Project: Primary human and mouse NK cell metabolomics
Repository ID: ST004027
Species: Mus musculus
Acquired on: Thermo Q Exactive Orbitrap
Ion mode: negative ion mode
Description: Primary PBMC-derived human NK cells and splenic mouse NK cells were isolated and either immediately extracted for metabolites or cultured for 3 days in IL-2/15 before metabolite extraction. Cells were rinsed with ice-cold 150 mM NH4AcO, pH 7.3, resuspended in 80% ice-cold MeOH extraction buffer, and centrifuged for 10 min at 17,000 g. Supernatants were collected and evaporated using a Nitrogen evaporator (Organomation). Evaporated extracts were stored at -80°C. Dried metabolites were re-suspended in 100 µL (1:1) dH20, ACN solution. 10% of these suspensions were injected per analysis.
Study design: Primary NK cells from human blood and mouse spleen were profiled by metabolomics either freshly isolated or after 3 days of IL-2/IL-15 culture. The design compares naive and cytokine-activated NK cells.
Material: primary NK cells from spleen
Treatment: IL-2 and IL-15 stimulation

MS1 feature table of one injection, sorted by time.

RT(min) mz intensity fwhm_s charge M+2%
15.70 206.075 8.5e3 27 - -
15.70 122.025 8.2e3 25 - -
15.70 193.071 7.2e3 34 - -
15.70 215.056 6.9e3 39 - -
15.70 168.066 5.9e3 22 - -
15.70 144.074 5.7e3 47 - -
15.70 168.029 5.5e3 32 - -
15.74 146.053 9.3e3 97 - -
15.74 182.977 8.0e3 25 - -
15.74 98.979 7.5e3 44 - -
15.74 192.059 6.1e3 33 - -
15.74 140.977 5.4e3 13 - -
15.74 166.014 5.2e3 27 - -
15.79 101.056 1.4e4 56 - -
15.79 114.935 5.7e3 25 - -
15.79 101.035 5.1e3 20 - -
15.83 264.161 8.6e3 62 - -
15.83 301.129 6.6e3 44 - -
15.83 326.188 6.2e3 47 - -
15.83 394.019 5.8e3 32 - -
15.87 239.093 8.1e3 40 - -
15.87 239.060 7.9e3 52 - -
15.87 283.155 7.4e3 82 - -
15.87 156.012 6.2e3 29 - -
15.87 205.054 4.1e3 15 - -
15.90 250.948 3.2e4 151 - -
15.90 182.957 2.4e4 25 - -
15.90 91.077 1.0e4 81 - -
15.90 121.040 8.8e3 109 - -
15.90 101.010 6.4e3 17 - -
15.90 167.023 6.2e3 32 - -
15.90 285.171 5.8e3 47 - -
15.94 220.887 1.2e4 37 - -
15.94 122.025 8.0e3 24 - -
15.94 272.081 7.8e3 10 - -
15.94 247.965 7.4e3 15 - -
15.94 162.077 7.3e3 22 - -
15.94 391.198 7.2e3 62 - -
15.94 93.018 6.8e3 20 - -
15.94 153.066 6.4e3 23 - -
